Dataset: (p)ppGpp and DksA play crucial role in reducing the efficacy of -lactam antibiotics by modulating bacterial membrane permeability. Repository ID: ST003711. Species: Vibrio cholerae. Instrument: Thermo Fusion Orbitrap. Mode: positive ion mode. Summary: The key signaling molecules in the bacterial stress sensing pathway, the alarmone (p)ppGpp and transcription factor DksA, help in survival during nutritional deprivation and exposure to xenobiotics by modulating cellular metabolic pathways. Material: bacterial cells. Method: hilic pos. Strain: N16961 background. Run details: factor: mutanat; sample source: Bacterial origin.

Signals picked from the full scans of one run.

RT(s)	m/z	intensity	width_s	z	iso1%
136	258.181	1.7e4	14	-	-
136	424.246	1.1e4	14	-	-
136	882.499	1.0e4	14	-	-
136	901.431	9.7e3	11	-	-
136	864.528	9.5e3	14	-	-
136	880.502	7.8e3	14	-	-
136	280.163	6.6e3	76	-	-
136	862.531	6.1e3	12	-	-
136	309.247	5.2e3	28	-	-
137	302.207	6.2e4	14	1	16
137	178.951	3.7e4	11	-	-
137	320.717	3.5e4	18	-	-
137	244.787	2.7e4	37	-	-
137	318.720	2.5e4	18	-	-
137	322.714	2.1e4	18	-	-
137	119.060	1.9e4	12	-	-
137	340.163	1.7e4	11	-	-
137	340.686	1.6e4	16	-	-
137	542.514	1.6e4	11	-	-
137	482.559	1.4e4	11	-	-
137	724.511	1.4e4	9	1	37
137	616.447	1.2e4	9	-	-
137	170.854	1.1e4	16	-	-
137	193.108	1.1e4	16	-	-
137	602.470	8.5e3	7	-	-
137	143.082	8.2e3	12	-	-
137	96.045	8.0e3	7	-	-
137	213.160	6.0e3	19	-	-
137	99.081	5.3e3	19	-	-
139	262.758	6.9e4	35	-	-
139	260.761	6.4e4	35	-	-
139	334.693	4.7e4	14	-	-
139	114.894	4.5e4	28	-	-
139	412.621	3.3e4	14	-	-
139	125.036	3.2e4	9	-	-
139	484.556	3.2e4	16	-	-
139	199.951	3.2e4	7	-	-
139	470.579	3.2e4	25	-	-
139	246.784	2.8e4	35	-	-
139	486.553	2.8e4	14	-	-
139	161.995	2.5e4	7	-	-
139	408.626	2.4e4	12	-	-
139	560.486	2.0e4	11	-	-
139	544.512	2.0e4	12	-	-
139	188.825	2.0e4	18	-	-
139	414.618	2.0e4	14	-	-
139	488.551	2.0e4	11	-	-
139	546.509	1.9e4	9	-	-
139	363.710	1.8e4	14	-	-
139	392.652	1.8e4	11	-	-
139	258.170	1.8e4	23	-	-
139	472.577	1.7e4	25	-	-
139	230.248	1.7e4	12	-	-
139	562.483	1.6e4	11	-	-
139	558.489	1.4e4	11	-	-
139	466.585	1.2e4	25	-	-
139	620.442	1.2e4	9	-	-
139	452.608	1.2e4	37	-	-
139	634.418	1.2e4	7	-	-
139	248.781	1.1e4	18	-	-
139	528.538	1.1e4	11	-	-
139	505.183	1.1e4	26	-	-
139	818.359	1.0e4	27	-	-
139	664.457	1.0e4	18	-	-
139	511.575	9.5e3	12	-	-
139	124.407	9.5e3	9	-	-
139	694.374	9.3e3	9	-	-
139	497.598	9.1e3	44	-	-
139	696.372	9.0e3	7	-	-
139	123.673	8.9e3	9	-	-
139	513.572	8.6e3	16	-	-
139	721.506	8.5e3	16	-	-
139	456.603	8.1e3	23	-	-
139	295.165	7.9e3	14	-	-
139	146.021	7.8e3	7	-	-
139	490.548	7.7e3	18	-	-
139	474.574	7.6e3	12	-	-
139	381.217	7.5e3	37	-	-
139	548.506	7.1e3	7	-	-
139	604.467	6.9e3	11	-	-
139	571.531	6.8e3	9	-	-
139	273.803	6.7e3	16	-	-
139	184.181	5.3e3	16	-	-
139	451.173	5.1e3	12	-	-
141	336.691	6.7e4	18	-	-
141	338.688	4.1e4	16	-	-
141	410.623	3.9e4	12	-	-
141	394.649	3.5e4	14	-	-
141	186.828	3.2e4	18	-	-
141	264.755	2.9e4	35	-	-
141	396.647	2.8e4	14	-	-
141	468.582	2.7e4	35	-	-
141	188.902	1.7e4	7	-	-
141	618.444	1.5e4	9	-	-
141	398.644	1.3e4	16	-	-
141	378.675	1.2e4	14	-	-
141	454.605	1.2e4	23	-	-
141	195.113	1.1e4	9	-	-
141	380.673	1.0e4	11	-	-
141	324.711	9.7e3	18	-	-
141	692.376	9.2e3	7	-	-
141	347.736	9.1e3	12	-	-
141	345.738	8.9e3	18	-	-
141	435.645	8.0e3	9	-	-
141	632.421	7.9e3	12	-	-
141	304.743	7.6e3	18	-	-
141	439.640	7.4e3	14	-	-
141	419.671	6.8e3	12	-	-
141	376.678	6.5e3	11	-	-
141	306.243	6.5e3	49	-	-
141	416.616	6.1e3	11	-	-
141	387.260	5.5e3	11	-	-
143	181.028	4.7e4	53	-	-
143	150.077	2.6e4	16	-	-
143	96.922	1.9e4	51	-	-
143	116.891	1.8e4	21	-	-
143	216.159	1.7e4	20	-	-
143	138.055	1.6e4	9	-	-
143	342.239	1.5e4	25	-	-
143	437.642	1.3e4	16	-	-
143	158.013	1.2e4	53	-	-
143	361.712	1.2e4	18	-	-
143	261.037	1.1e4	11	-	-
143	421.668	1.1e4	16	-	-
143	266.753	8.0e3	21	-	-
143	287.269	8.0e3	7	-	-
143	410.900	7.8e3	9	-	-
143	236.915	7.5e3	12	-	-
143	271.806	7.3e3	9	-	-
143	365.707	7.3e3	33	-	-
143	423.666	6.8e3	7	-	-
143	72.081	6.4e3	62	-	-
143	371.265	6.2e3	16	-	-
143	202.180	5.9e3	25	-	-
143	334.295	5.8e3	12	-	-
144	140.002	4.6e4	53	-	-
144	218.175	3.8e4	21	1	22
144	258.279	2.6e4	9	-	-
144	137.059	2.0e4	9	-	-
144	111.055	1.4e4	32	-	-
144	146.027	1.0e4	9	-	-
144	495.601	9.3e3	16	-	-
144	469.339	8.8e3	28	-	-
144	903.428	8.6e3	14	-	-
144	887.455	8.0e3	14	-	-
144	679.512	7.9e3	18	-	-
144	408.902	7.7e3	16	-	-
144	98.919	7.0e3	48	-	-
144	409.272	5.6e3	16	-	-
144	146.081	5.1e3	19	-	-
146	360.363	2.5e4	9	-	-
146	271.075	1.8e4	9	-	-
146	475.954	1.3e4	11	-	-
146	550.266	1.1e4	7	-	-
146	297.240	1.0e4	41	-	-
146	216.069	1.0e4	11	-	-
146	384.163	8.7e3	14	-	-
146	326.038	8.5e3	21	-	-
146	249.127	8.2e3	16	-	-
146	587.861	8.2e3	25	-	-
146	215.125	7.3e3	51	-	-
146	569.889	6.8e3	9	-	-
146	477.951	6.7e3	25	-	-
146	132.102	6.2e3	41	-	-
148	306.869	2.1e4	7	-	-
148	285.290	1.5e4	9	-	-
148	248.222	1.5e4	9	-	-
148	422.024	1.0e4	26	-	-
148	398.131	8.6e3	23	-	-
148	175.133	8.6e3	76	-	-
148	184.144	6.8e3	25	-	-
148	280.936	5.3e3	7	-	-
150	170.092	5.6e4	19	-	-
150	222.977	2.3e4	9	-	-
150	439.995	1.8e4	25	-	-
150	226.048	8.4e3	7	-	-
150	256.264	8.0e3	21	-	-
150	342.264	7.4e3	54	-	-
150	418.158	7.1e3	11	-	-
150	365.063	7.1e3	23	-	-
150	611.185	6.3e3	32	-	-
150	160.025	6.1e3	17	-	-
151	442.931	5.7e4	16	-	-
151	137.066	5.3e4	14	-	-
151	331.125	4.2e4	12	-	-
151	437.998	3.7e4	26	-	-
151	592.794	2.8e4	16	-	-
151	178.003	2.7e4	19	-	-
151	137.029	1.9e4	10	-	-
151	137.139	1.7e4	10	-	-
151	215.139	1.7e4	12	-	-
151	590.797	1.3e4	14	-	-
151	608.768	1.3e4	17	-	-
151	357.969	1.2e4	17	-	-
151	312.037	1.2e4	17	-	-
151	137.062	1.2e4	16	-	-
151	446.926	1.1e4	14	-	-
151	647.969	1.1e4	16	-	-
151	436.254	1.0e4	33	-	-
151	188.092	1.0e4	19	-	-
151	348.996	1.0e4	12	-	-
151	116.017	9.6e3	44	-	-
151	251.205	8.5e3	118	-	-
151	250.913	8.4e3	17	-	-
151	624.895	8.2e3	12	-	-
151	306.893	6.4e3	12	-	-
151	175.137	5.5e3	10	-	-
151	100.076	5.5e3	33	-	-
153	458.905	6.2e4	16	1	12
153	152.057	4.4e4	26	-	-
153	444.929	3.9e4	16	-	-
153	398.797	3.1e4	19	-	-
153	274.081	2.0e4	14	-	-
153	110.035	2.0e4	17	-	-
153	640.869	2.0e4	17	-	-
153	505.038	2.0e4	14	-	-
153	320.989	1.9e4	19	-	-
153	500.104	1.9e4	17	-	-
153	594.791	1.7e4	17	-	-
153	384.820	1.5e4	16	-	-
153	137.473	1.5e4	17	-	-
153	546.662	1.3e4	16	-	-
153	514.986	1.3e4	16	-	-
153	610.766	1.1e4	14	-	-
153	704.972	1.1e4	12	-	-
153	631.995	1.1e4	16	-	-
153	227.103	9.9e3	14	-	-
153	606.771	9.9e3	16	-	-
153	521.011	9.8e3	7	-	-
153	232.960	9.4e3	14	-	-
153	181.010	9.2e3	14	-	-
153	364.851	7.8e3	17	-	-
153	136.105	6.8e3	11	-	-
153	626.892	6.7e3	16	-	-
153	134.064	6.5e3	30	-	-
153	284.295	5.7e3	53	-	-
155	340.991	3.7e4	21	-	-
155	382.823	2.9e4	21	-	-
155	396.799	2.7e4	19	-	-
155	119.035	2.5e4	19	-	-
155	324.864	2.5e4	16	-	-
155	642.866	2.3e4	17	-	-
155	216.232	2.1e4	7	-	-
155	318.316	2.0e4	7	-	-
155	674.967	1.8e4	17	-	-
155	676.965	1.7e4	16	-	-
155	530.688	1.4e4	16	-	-
155	166.951	1.3e4	12	-	-
155	644.864	1.2e4	17	-	-
155	327.107	1.2e4	26	-	-
155	548.659	1.1e4	17	-	-
155	177.997	1.0e4	17	-	-
155	484.130	9.7e3	10	-	-
155	320.288	9.0e3	91	-	-
155	414.924	8.7e3	23	-	-
155	370.174	8.4e3	23	-	-
155	366.849	7.9e3	14	-	-
155	326.862	7.8e3	14	-	-
155	528.691	7.8e3	16	-	-
155	506.828	7.8e3	17	-	-
155	174.866	6.8e3	9	-	-
155	450.611	6.8e3	21	-	-
155	744.806	5.6e3	9	-	-
155	617.197	5.2e3	12	-	-
157	332.218	4.9e4	26	1	16
157	137.065	4.0e4	7	-	-
157	137.026	3.2e4	14	-	-
157	430.898	2.8e4	23	-	-
157	322.867	2.7e4	17	-	-
157	348.092	2.5e4	25	-	-
157	137.031	2.0e4	17	-	-
157	136.953	1.8e4	9	-	-
157	394.921	1.7e4	17	-	-
157	137.140	1.6e4	7	-	-
157	342.989	1.4e4	19	-	-
157	462.900	1.4e4	16	-	-
157	532.685	1.0e4	17	-	-
157	507.035	9.8e3	9	-	-
157	175.029	9.5e3	14	-	-
157	176.038	9.3e3	10	-	-
157	649.967	8.8e3	17	-	-
157	576.820	7.1e3	12	-	-
157	514.714	6.9e3	12	-	-
157	136.038	6.7e3	19	-	-
157	658.994	6.3e3	16	-	-
157	203.223	6.1e3	23	-	-
157	169.038	5.9e3	18	-	-
157	323.299	5.8e3	56	-	-
157	445.120	5.6e3	51	-	-
158	272.186	5.1e4	9	-	-
158	358.963	4.6e4	21	-	-
158	380.826	3.0e4	17	-	-
158	403.255	2.9e4	19	-	-
158	333.022	1.8e4	12	-	-
158	177.006	1.4e4	19	-	-
158	136.621	1.4e4	17	-	-
158	400.794	1.4e4	17	-	-
158	702.975	1.4e4	12	-	-
158	304.367	1.2e4	9	-	-
158	137.107	1.2e4	12	-	-
158	601.035	1.1e4	16	-	-
158	290.233	8.9e3	16	-	-
158	354.226	7.8e3	53	-	-
158	468.272	7.3e3	21	-	-
158	416.921	7.0e3	19	-	-
158	396.919	7.0e3	19	-	-
158	137.144	6.5e3	10	-	-
158	250.130	5.9e3	16	-	-
158	461.906	5.9e3	12	-	-
158	378.947	5.7e3	12	-	-
158	174.979	5.5e3	12	-	-
158	172.153	5.3e3	35	-	-
160	551.250	1.4e4	17	-	-
160	455.166	1.4e4	12	-	-
160	137.030	1.4e4	10	-	-
160	402.021	1.3e4	26	-	-
160	232.118	1.0e4	12	-	-
160	75.100	9.0e3	41	-	-
160	137.141	7.6e3	9	-	-
160	310.223	7.5e3	16	-	-
160	175.023	7.5e3	17	-	-
160	456.755	6.9e3	14	-	-
160	360.961	6.8e3	7	-	-
160	276.254	6.4e3	49	-	-
160	556.275	5.6e3	44	-	-
160	200.023	5.1e3	41	-	-
162	427.088	2.9e4	12	-	-
162	137.061	2.4e4	19	-	-
162	364.982	1.5e4	12	-	-
162	165.051	1.5e4	51	-	-
162	225.196	1.0e4	205	-	-
162	304.362	9.0e3	7	-	-
162	334.303	8.8e3	56	-	-
162	286.890	7.9e3	12	-	-
162	325.102	6.9e3	19	-	-
162	357.240	6.4e3	26	-	-
162	327.008	6.3e3	11	-	-
162	174.160	6.2e3	30	-	-
164	244.264	5.4e4	9	-	-
164	311.146	4.0e4	21	-	-
164	326.148	2.8e4	12	-	-
164	432.895	2.0e4	23	-	-
164	267.134	1.3e4	12	-	-
164	580.760	1.0e4	17	-	-
164	252.181	8.6e3	53	-	-
164	273.181	8.6e3	18	-	-
164	314.342	8.1e3	7	-	-
164	578.763	6.1e3	17	-	-
164	108.081	5.2e3	14	-	-
165	312.326	2.9e4	9	-	-
165	290.284	2.5e4	7	-	-
165	164.057	1.3e4	16	-	-
165	114.066	8.2e3	23	-	-
165	169.134	7.9e3	60	-	-
167	450.102	5.4e4	11	1	17
167	269.101	4.4e4	21	-	-
167	412.146	3.2e4	9	-	-
167	266.089	2.4e4	19	-	-
167	434.128	2.4e4	9	-	-
167	284.099	9.6e3	11	-	-
167	293.191	9.1e3	7	-	-
167	346.311	7.6e3	7	-	-
169	284.331	4.1e4	9	1	19
169	293.047	3.7e4	23	-	-
169	520.190	1.7e4	11	-	-
169	204.028	1.3e4	23	-	-
169	335.158	8.4e3	9	-	-
169	306.264	7.1e3	18	-	-
169	319.206	6.4e3	16	-	-
171	543.205	5.9e4	9	-	-
171	499.885	5.0e4	12	1	12
171	441.332	3.6e4	9	-	-
171	485.908	2.5e4	12	-	-
171	221.170	2.4e4	9	-	-
171	723.680	1.1e4	11	-	-
171	647.750	1.1e4	7	-	-
171	429.948	9.0e3	9	-	-
171	436.997	8.6e3	9	-	-
171	528.901	8.5e3	7	-	-
171	467.937	7.1e3	7	-	-
171	543.867	6.7e3	7	-	-
171	469.934	6.4e3	7	-	-
171	783.636	5.8e3	9	-	-
172	627.120	6.4e4	9	1	25
172	409.978	5.2e4	11	-	-
172	665.076	4.5e4	9	-	-
172	575.815	3.2e4	11	-	-
172	566.150	3.1e4	9	-	-
172	483.911	3.0e4	12	-	-
172	168.066	2.9e4	11	-	-
172	144.066	2.7e4	11	-	-
172	320.145	2.5e4	12	-	-
172	452.971	2.5e4	11	-	-
172	573.817	2.3e4	11	-	-
172	559.841	2.3e4	11	-	-
172	411.976	2.1e4	11	-	-
172	277.105	1.8e4	9	-	-
172	649.747	1.8e4	12	-	-
172	557.843	1.8e4	9	-	-
172	633.773	1.6e4	9	-	-
